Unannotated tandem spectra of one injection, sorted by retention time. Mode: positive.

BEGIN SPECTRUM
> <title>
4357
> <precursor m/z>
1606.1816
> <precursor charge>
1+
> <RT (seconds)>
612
(125.0000,4)
(184.0734,100)
(834.6000,5)
END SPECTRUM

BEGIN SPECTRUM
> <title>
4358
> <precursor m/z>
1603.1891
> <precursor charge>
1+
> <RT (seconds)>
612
(125.0000,5)
(184.0734,100)
(185.0769,6)
END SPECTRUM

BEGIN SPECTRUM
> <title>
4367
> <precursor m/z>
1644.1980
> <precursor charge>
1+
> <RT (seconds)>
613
(125.0003,5)
(184.0737,100)
END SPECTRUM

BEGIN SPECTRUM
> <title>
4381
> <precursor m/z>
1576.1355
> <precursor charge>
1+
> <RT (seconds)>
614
(125.0003,5)
(184.0737,100)
(834.6014,6)
END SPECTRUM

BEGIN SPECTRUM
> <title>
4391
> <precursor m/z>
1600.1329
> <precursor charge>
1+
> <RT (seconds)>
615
(124.9999,5)
(184.0734,100)
(834.5988,7)
END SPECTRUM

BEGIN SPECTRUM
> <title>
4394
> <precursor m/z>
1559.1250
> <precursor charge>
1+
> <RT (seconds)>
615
(125.0001,5)
(184.0734,100)
(185.0769,6)
END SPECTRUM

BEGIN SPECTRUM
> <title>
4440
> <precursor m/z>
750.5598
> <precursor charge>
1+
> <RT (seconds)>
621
(88.1127,100)
(95.0864,5)
(361.2730,10)
(387.2906,5)
(390.2763,5)
END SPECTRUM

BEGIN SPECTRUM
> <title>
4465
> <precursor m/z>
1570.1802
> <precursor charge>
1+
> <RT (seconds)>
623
(125.0001,4)
(184.0734,100)
(810.6004,4)
END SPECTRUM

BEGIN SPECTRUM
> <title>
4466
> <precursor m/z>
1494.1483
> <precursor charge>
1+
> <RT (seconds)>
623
(184.0734,100)
(734.5704,5)
(760.5850,5)
END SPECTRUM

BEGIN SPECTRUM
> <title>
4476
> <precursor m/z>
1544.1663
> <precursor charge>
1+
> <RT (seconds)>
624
(184.0737,100)
(734.5695,5)
(810.6036,5)
END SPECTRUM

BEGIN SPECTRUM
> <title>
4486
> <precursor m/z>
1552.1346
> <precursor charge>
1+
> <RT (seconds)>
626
(184.0736,100)
(760.5858,8)
END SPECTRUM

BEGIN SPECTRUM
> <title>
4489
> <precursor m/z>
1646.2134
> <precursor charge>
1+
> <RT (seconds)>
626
(125.0002,5)
(184.0736,100)
(810.6009,4)
END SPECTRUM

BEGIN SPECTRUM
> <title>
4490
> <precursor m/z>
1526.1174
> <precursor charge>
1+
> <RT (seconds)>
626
(125.0004,4)
(184.0736,100)
(734.5706,8)
END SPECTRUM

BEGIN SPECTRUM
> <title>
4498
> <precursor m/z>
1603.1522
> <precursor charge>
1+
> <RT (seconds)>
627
(125.0000,5)
(184.0734,100)
(185.0768,5)
(810.6003,4)
END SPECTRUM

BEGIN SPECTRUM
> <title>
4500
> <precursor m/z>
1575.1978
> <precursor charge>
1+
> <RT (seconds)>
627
(125.0000,5)
(184.0733,100)
(185.0768,24)
(186.0778,14)
END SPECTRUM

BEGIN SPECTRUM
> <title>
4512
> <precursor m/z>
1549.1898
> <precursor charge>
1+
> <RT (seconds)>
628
(125.0000,5)
(184.0734,100)
(185.0769,17)
(186.0779,7)
END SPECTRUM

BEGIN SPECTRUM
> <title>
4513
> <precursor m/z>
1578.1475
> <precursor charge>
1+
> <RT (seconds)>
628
(125.0000,5)
(184.0734,100)
END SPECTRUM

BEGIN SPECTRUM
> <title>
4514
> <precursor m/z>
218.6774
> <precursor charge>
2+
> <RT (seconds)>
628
(60.3132,73)
(60.6342,75)
(84.7302,66)
(89.0721,64)
(124.3297,71)
(144.7551,100)
(154.3540,70)
(160.7425,68)
END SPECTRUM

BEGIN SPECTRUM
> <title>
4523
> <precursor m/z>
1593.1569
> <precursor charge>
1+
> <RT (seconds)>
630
(125.0001,4)
(146.9819,36)
(184.0734,100)
(198.0894,7)
(577.5185,7)
(599.5003,18)
(600.5036,8)
(649.5175,27)
(650.5200,19)
(723.4944,14)
(724.4953,10)
(773.5109,16)
(774.5114,13)
(782.5676,20)
(783.5703,14)
(832.5827,16)
(833.5864,14)
END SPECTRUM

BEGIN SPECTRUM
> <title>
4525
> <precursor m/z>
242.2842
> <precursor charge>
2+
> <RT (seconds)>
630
(142.1592,3)
(184.2056,1)
(186.2215,2)
(242.2842,100)
END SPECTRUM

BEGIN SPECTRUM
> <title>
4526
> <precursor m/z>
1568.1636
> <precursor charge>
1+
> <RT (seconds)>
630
(125.0001,4)
(184.0735,100)
END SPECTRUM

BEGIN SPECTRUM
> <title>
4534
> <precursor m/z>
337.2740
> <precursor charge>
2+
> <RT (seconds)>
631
(55.0550,15)
(57.0343,14)
(67.0550,33)
(69.0706,27)
(79.0549,7)
(81.0706,45)
(83.0862,20)
(91.0549,4)
(93.0705,11)
(95.0862,42)
(97.1018,13)
(105.0704,5)
(107.0861,9)
(109.1017,21)
(119.0858,6)
(121.1017,9)
(123.1174,12)
(133.1013,8)
(135.1172,7)
(137.1328,6)
(147.1172,6)
(149.1331,5)
(161.1328,6)
(163.1489,5)
(175.1486,4)
(214.8448,5)
(263.2379,7)
(337.2742,100)
END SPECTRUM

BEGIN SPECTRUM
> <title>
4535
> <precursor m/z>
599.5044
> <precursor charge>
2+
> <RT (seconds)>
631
(55.0551,16)
(57.0706,10)
(67.0550,75)
(69.0706,31)
(79.0549,24)
(81.0706,100)
(83.0862,23)
(91.0548,14)
(93.0706,33)
(95.0861,100)
(97.1017,12)
(105.0703,12)
(107.0859,20)
(109.1017,48)
(119.0859,12)
(121.1017,24)
(123.1172,30)
(133.1015,19)
(135.1170,17)
(137.1328,17)
(147.1174,11)
(149.1330,15)
(161.1328,12)
(163.1487,10)
(175.1484,12)
(214.8084,10)
(263.2372,24)
(599.5042,90)
END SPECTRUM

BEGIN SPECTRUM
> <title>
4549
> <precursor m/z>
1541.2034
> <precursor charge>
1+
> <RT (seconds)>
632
(125.0002,4)
(184.0737,100)
(810.6016,4)
END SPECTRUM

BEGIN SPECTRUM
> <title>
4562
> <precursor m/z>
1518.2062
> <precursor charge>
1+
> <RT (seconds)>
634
(125.0001,4)
(184.0734,100)
(185.0767,6)
END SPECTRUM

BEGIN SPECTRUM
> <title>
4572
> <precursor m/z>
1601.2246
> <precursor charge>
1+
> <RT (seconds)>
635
(125.0000,5)
(184.0734,100)
(185.0769,16)
(186.0779,6)
END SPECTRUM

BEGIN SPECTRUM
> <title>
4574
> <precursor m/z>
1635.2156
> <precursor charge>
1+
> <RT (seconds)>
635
(125.0001,5)
(184.0734,100)
(185.0769,5)
END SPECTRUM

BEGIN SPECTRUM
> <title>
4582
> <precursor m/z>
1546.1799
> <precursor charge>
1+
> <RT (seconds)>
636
(184.0734,100)
(760.5844,4)
(786.6020,4)
END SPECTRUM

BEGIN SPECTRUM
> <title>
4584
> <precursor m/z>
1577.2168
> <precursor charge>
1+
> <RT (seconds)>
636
(125.0001,6)
(184.0734,100)
(185.0770,24)
(186.0779,14)
END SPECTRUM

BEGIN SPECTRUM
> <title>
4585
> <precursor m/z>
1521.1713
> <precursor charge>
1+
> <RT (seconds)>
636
(125.0001,4)
(184.0734,100)
(185.0769,6)
END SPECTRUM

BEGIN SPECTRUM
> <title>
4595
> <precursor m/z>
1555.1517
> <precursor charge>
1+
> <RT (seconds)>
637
(125.0000,5)
(184.0734,100)
(185.0770,5)
(786.6030,5)
END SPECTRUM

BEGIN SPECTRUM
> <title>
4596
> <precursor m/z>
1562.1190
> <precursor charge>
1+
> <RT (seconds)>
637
(109.1015,5)
(119.0860,7)
(131.0856,4)
(133.1011,5)
(184.0735,17)
(203.1796,7)
(330.2792,4)
(341.3050,31)
(367.3210,16)
(627.5350,74)
(628.5378,5)
(652.5379,6)
(653.5504,100)
END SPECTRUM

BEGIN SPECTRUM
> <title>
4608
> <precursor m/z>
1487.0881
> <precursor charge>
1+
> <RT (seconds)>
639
(109.1017,8)
(119.0854,5)
(123.1170,5)
(203.1785,7)
(265.2531,4)
(341.3052,40)
(342.3081,14)
(577.5190,100)
(578.5225,69)
(627.5349,76)
(628.5386,77)
END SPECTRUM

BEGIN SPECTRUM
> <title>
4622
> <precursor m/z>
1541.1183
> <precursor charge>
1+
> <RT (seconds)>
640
(109.1015,7)
(117.0703,4)
(119.0860,8)
(121.1013,4)
(133.1013,6)
(184.0732,7)
(203.1794,6)
(204.1826,5)
(341.3051,39)
(342.3086,46)
(343.3115,28)
(344.3143,9)
(627.5350,25)
(628.5387,75)
(629.5415,100)
(630.5448,72)
(631.5477,31)
(632.5483,5)
END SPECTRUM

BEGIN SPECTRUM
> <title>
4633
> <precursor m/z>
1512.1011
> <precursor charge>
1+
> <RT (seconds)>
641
(109.1015,6)
(119.0856,4)
(121.1017,5)
(135.1172,5)
(203.1795,4)
(265.2533,4)
(341.3050,30)
(603.5353,100)
(627.5350,75)
END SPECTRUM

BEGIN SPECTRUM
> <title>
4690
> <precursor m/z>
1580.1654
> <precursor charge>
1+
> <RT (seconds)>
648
(125.0000,5)
(184.0733,100)
(812.6169,6)
END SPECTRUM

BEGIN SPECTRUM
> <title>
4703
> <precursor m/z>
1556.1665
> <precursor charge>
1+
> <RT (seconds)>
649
(184.0736,100)
(812.6267,8)
END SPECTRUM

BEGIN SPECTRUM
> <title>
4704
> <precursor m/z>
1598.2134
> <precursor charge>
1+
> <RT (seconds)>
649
(184.0736,100)
(786.6025,4)
(812.6179,5)
END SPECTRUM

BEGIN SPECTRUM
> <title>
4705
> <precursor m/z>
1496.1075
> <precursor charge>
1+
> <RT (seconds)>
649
(109.1016,6)
(121.1014,4)
(266.2841,4)
(302.2067,5)
(364.2618,14)
(389.3055,51)
(603.5355,100)
END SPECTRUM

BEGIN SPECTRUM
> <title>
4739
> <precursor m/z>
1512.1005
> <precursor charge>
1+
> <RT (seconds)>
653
(109.1013,5)
(184.0730,6)
(341.3050,31)
(603.5351,100)
(627.5350,81)
(768.5755,5)
END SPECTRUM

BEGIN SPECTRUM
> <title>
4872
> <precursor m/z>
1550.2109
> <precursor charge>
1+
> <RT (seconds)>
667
(184.0734,100)
(762.5995,5)
(788.6163,5)
END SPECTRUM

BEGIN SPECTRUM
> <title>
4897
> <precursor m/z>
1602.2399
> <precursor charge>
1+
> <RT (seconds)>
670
(184.0734,100)
END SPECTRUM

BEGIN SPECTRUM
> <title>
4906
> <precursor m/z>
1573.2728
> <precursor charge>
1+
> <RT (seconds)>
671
(125.0002,4)
(184.0736,100)
END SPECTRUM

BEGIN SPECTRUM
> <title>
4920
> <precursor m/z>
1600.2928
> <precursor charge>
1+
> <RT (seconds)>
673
(125.0000,5)
(184.0733,100)
(185.0768,6)
END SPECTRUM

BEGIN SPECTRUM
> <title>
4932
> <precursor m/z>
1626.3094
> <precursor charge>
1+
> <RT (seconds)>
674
(125.0001,5)
(184.0735,100)
(185.0770,5)
END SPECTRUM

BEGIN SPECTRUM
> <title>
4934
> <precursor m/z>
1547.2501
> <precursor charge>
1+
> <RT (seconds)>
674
(125.0000,4)
(184.0733,100)
END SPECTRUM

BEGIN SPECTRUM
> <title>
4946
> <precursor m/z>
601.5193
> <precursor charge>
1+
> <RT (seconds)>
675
(55.0549,18)
(57.0706,23)
(67.0549,53)
(69.0705,40)
(71.0862,17)
(79.0546,14)
(81.0704,75)
(83.0861,38)
(85.1018,8)
(93.0705,23)
(95.0860,82)
(97.1016,25)
(107.0860,19)
(109.1016,47)
(111.1167,11)
(121.1014,33)
(123.1171,23)
(135.1172,23)
(137.1323,12)
(149.1323,12)
(163.1478,10)
(175.1480,9)
(214.8062,20)
(214.8327,11)
(262.2523,9)
(263.2358,11)
(264.2681,10)
(601.5176,100)
END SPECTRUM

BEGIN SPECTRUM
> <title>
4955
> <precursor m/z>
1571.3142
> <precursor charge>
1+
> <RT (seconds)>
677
(125.0003,5)
(184.0737,100)
(185.0771,5)
END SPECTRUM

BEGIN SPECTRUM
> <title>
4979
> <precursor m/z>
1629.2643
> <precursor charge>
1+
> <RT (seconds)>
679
(125.0000,4)
(184.0734,100)
(185.0767,6)
(650.5927,4)
(815.6312,4)
END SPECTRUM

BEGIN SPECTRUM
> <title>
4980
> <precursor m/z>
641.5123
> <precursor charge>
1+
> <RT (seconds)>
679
(51.0257,1)
(63.8863,1)
(71.0862,2)
(81.0701,2)
(81.9632,1)
(91.8576,2)
(95.0854,2)
(261.2548,1)
(302.1682,2)
(339.2893,2)
(641.5096,100)
END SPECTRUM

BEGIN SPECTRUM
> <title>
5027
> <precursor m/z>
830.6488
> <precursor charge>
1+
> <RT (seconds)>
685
(60.9320,1)
(60.9861,1)
(70.0688,1)
(100.0856,1)
(125.0574,1)
(146.9814,1)
(184.0734,10)
(185.0768,1)
(214.9323,2)
(214.9525,3)
(214.9723,1)
(282.2299,1)
(302.2101,1)
(385.2750,3)
(446.3391,1)
(647.4962,1)
(668.5910,1)
(830.6487,100)
END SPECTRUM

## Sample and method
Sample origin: Mus musculus
MS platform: Thermo Q Exactive HF-X Orbitrap
Sample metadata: material: liver; strain: C57BL/6J; extract: water/methanol/MTBE liquid-liquid partition; method: reversed phase C18 lipidomics, positive/negative switching; genotype: p53 K316P mutant; experimental factor(s): p53 K316P m/m
Title: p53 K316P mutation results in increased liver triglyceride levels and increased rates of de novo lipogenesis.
